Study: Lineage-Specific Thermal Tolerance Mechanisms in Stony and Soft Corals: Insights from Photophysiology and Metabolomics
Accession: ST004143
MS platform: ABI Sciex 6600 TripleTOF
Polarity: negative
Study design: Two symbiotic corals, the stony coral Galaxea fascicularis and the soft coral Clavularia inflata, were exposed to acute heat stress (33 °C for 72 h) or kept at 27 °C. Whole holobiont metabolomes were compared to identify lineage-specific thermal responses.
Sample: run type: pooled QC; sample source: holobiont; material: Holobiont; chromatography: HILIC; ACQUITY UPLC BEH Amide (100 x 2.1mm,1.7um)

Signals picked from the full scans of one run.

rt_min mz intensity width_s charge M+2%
1.59 246.062 1.1e6 24 - -
1.59 955.542 1.0e6 9 - -
1.59 113.036 1.0e6 29 - -
1.59 97.041 9.4e5 30 - -
1.59 165.092 9.3e5 11 - -
1.59 173.036 8.5e5 20 - -
1.59 561.420 8.2e5 9 - -
1.59 548.408 8.0e5 22 - -
1.59 278.053 7.4e5 10 - -
1.59 222.078 7.1e5 22 - -
1.61 255.233 8.7e6 7 1 -
1.61 117.929 5.2e6 71 - -
1.61 511.292 4.7e6 7 1 -
1.61 552.282 4.5e6 7 - -
1.61 854.629 2.6e6 9 1 -
1.61 569.298 2.4e6 5 - -
1.61 935.578 2.2e6 19 1 -
1.61 781.595 2.1e6 24 - -
1.61 551.344 1.3e6 6 - -
1.61 171.068 1.0e6 37 - -
1.61 164.010 8.1e5 22 - -
1.61 103.030 8.1e5 28 - -
1.61 823.597 7.9e5 6 - -
1.61 86.025 7.3e5 11 - -
1.61 187.026 7.1e5 4 - -
1.61 193.029 6.9e5 7 - -
1.62 253.093 7.8e6 7 1 -
1.62 98.025 7.0e6 17 - -
1.62 509.276 5.9e6 6 1 -
1.62 273.186 3.2e6 7 1 -
1.62 837.613 3.1e6 10 1 -
1.62 269.078 2.2e6 15 - -
1.62 171.030 1.9e6 12 - -
1.62 277.217 1.8e6 7 - -
1.62 115.051 1.2e6 12 - -
1.62 547.270 1.1e6 7 - -
1.62 229.196 1.1e6 5 - -
1.62 283.264 1.0e6 11 - -
1.62 142.051 8.6e5 19 - -
1.62 233.057 8.0e5 22 - -
1.62 96.045 7.9e5 6 - -
1.62 893.639 6.7e5 5 - -
1.63 275.202 1.4e7 7 1 -
1.63 568.280 5.4e6 24 - -
1.63 554.298 4.0e6 5 1 -
1.63 140.035 3.4e6 45 - -
1.63 301.218 2.6e6 10 1 -
1.63 571.312 2.3e6 7 1 -
1.63 287.089 2.3e6 9 - -
1.63 545.253 2.2e6 8 - -
1.63 339.120 2.2e6 11 - -
1.63 94.005 1.3e6 45 - -
1.63 103.017 1.0e6 16 - -
1.63 367.249 9.9e5 8 - -
1.63 139.051 8.1e5 13 - -
1.63 224.057 8.0e5 16 - -
1.63 175.051 7.5e5 9 - -
1.63 196.025 6.7e5 5 - -
1.64 572.417 9.5e6 7 1 -
1.64 305.176 4.6e6 20 - -
1.64 149.036 3.7e6 9 - -
1.64 588.205 1.6e6 11 - -
1.64 254.104 1.4e6 32 - -
1.64 106.030 1.0e6 8 - -
1.64 840.614 9.7e5 7 - -
1.64 133.052 9.4e5 32 - -
1.64 248.582 8.8e5 3 - -
1.64 177.990 7.1e5 15 - -
1.65 635.413 1.6e6 6 - -
1.65 251.202 9.7e5 3 - -
1.65 475.294 8.8e5 10 - -
1.65 324.921 8.1e5 19 - -
1.65 158.036 7.4e5 14 - -
1.65 256.047 6.7e5 11 - -
1.66 558.402 3.7e6 9 1 -
1.66 541.270 1.7e6 13 - -
1.66 239.068 1.5e6 7 - -
1.66 195.078 9.3e5 5 - -
1.66 178.051 8.2e5 17 - -
1.66 117.029 7.8e5 20 - -
1.66 149.011 7.6e5 36 - -
1.67 171.103 1.1e7 7 1 -
1.67 676.428 5.5e6 5 1 -
1.67 333.058 2.9e6 7 - -
1.67 98.976 6.7e5 5 - -
1.68 365.270 4.7e6 7 1 -
1.68 569.282 1.2e6 8 - -
1.68 91.013 8.8e5 12 - -
1.69 1058.541 1.3e6 15 - -
1.69 347.259 1.3e6 9 - -
1.69 621.397 8.4e5 5 - -
1.69 594.378 7.0e5 4 - -
1.70 662.413 4.3e6 5 1 -
1.70 1033.537 2.4e6 13 1 -
1.70 886.554 7.3e5 3 - -
1.70 144.020 7.1e5 15 - -
1.72 736.540 4.1e6 17 - -
1.72 126.020 2.0e6 27 - -
1.72 722.524 1.3e6 16 - -
1.72 132.020 8.2e5 13 - -
1.73 580.363 4.9e6 7 1 21
1.73 794.608 3.6e6 16 1 -
1.73 1059.552 2.4e6 15 1 28
1.73 210.077 2.0e6 67 - -
1.73 1031.522 1.5e6 13 1 -
1.73 1035.551 1.5e6 13 - -
1.73 72.045 9.5e5 5 - -
1.73 175.015 9.3e5 11 - -
1.73 721.519 9.1e5 14 - -
1.73 765.567 8.1e5 11 - -
1.73 179.010 6.6e5 5 - -
1.74 607.382 6.2e6 7 1 -
1.74 884.603 4.2e6 15 1 -
1.74 735.534 2.5e6 17 - -
1.74 896.603 1.2e6 13 - -
1.75 898.618 1.4e7 15 1 -
1.75 1057.538 2.1e6 14 - -
1.75 157.012 1.8e6 14 - -
1.75 857.604 1.7e6 24 - -
1.75 317.063 1.5e6 19 - -
1.75 652.419 1.2e6 12 - -
1.75 176.035 1.2e6 29 - -
1.75 478.365 1.1e6 12 - -
1.75 156.057 8.1e5 32 - -
1.75 77.013 8.0e5 13 - -
1.75 723.528 6.7e5 4 - -
1.76 274.057 1.1e7 11 1 -
1.76 290.052 3.7e6 15 - -
1.76 345.094 3.1e6 7 - -
1.76 127.015 2.8e6 15 - -
1.76 634.381 2.0e6 6 1 -
1.76 779.583 1.8e6 15 - -
1.76 552.330 1.0e6 17 - -
1.76 667.334 1.0e6 4 - -
1.76 327.218 9.3e5 3 - -
1.76 125.036 9.1e5 7 - -
1.76 449.150 7.9e5 5 - -
1.77 196.011 7.5e6 13 - -
1.77 796.615 7.1e5 5 - -
1.78 141.031 7.4e6 13 - -
1.78 870.587 4.9e6 15 1 -
1.78 117.021 4.0e6 19 - -
1.78 241.083 2.8e6 8 - -
1.78 114.010 1.9e6 13 - -
1.78 636.397 1.1e6 11 - -
1.78 530.370 1.0e6 9 - -
1.79 386.129 3.1e6 25 - -
1.79 118.918 8.7e5 21 - -
1.79 861.585 7.3e5 4 - -
1.80 130.041 4.7e6 44 - -
1.80 151.015 1.5e6 37 - -
1.80 175.025 9.9e5 34 - -
1.80 206.022 9.1e5 24 - -
1.80 121.052 7.8e5 8 - -
1.80 403.189 7.5e5 17 - -
1.80 753.563 7.4e5 9 - -
1.82 116.025 1.1e7 98 - -
1.82 437.304 5.1e6 19 1 -
1.82 228.052 3.1e6 25 - -
1.82 107.036 2.3e6 65 - -
1.82 201.150 1.9e6 5 - -
1.82 708.510 1.8e6 19 - -
1.82 641.319 1.7e6 7 - -
1.82 798.590 1.0e6 13 - -
1.82 172.063 9.7e5 16 - -
1.82 169.026 8.8e5 11 - -
1.82 140.026 8.4e5 11 - -
1.82 180.041 8.4e5 11 - -
1.82 183.067 7.7e5 15 - -
1.83 145.052 1.0e6 39 - -
1.83 174.044 1.0e6 26 - -
1.83 727.504 9.6e5 11 - -
1.83 176.010 8.2e5 13 - -
1.83 124.991 7.1e5 7 - -
1.84 613.287 1.5e7 7 1 -
1.84 902.600 5.4e6 14 1 21
1.84 615.302 4.1e6 6 1 -
1.84 308.063 2.9e6 12 - -
1.84 545.253 2.4e6 9 - -
1.84 709.516 1.5e6 18 - -
1.84 572.272 1.2e6 6 - -
1.84 148.052 9.9e5 9 - -
1.84 532.386 7.5e5 9 - -
1.85 595.334 2.2e6 7 1 -
1.85 569.298 1.4e6 4 - -
1.85 707.505 1.2e6 12 - -
1.85 366.131 9.1e5 14 - -
1.85 855.633 6.5e5 5 - -
1.86 509.276 3.2e6 9 - -
1.87 552.282 2.1e6 7 - -
1.87 552.227 1.9e6 24 - -
1.88 71.014 1.6e7 3 - -
1.88 355.078 2.1e6 7 - -
1.88 423.288 1.8e6 9 - -
1.88 450.334 1.3e6 11 - -
1.88 167.046 9.6e5 12 - -
1.89 369.130 1.0e7 18 1 -
1.89 170.997 1.0e7 15 - -
1.89 73.029 5.6e6 3 - -
1.89 280.058 3.9e6 17 - -
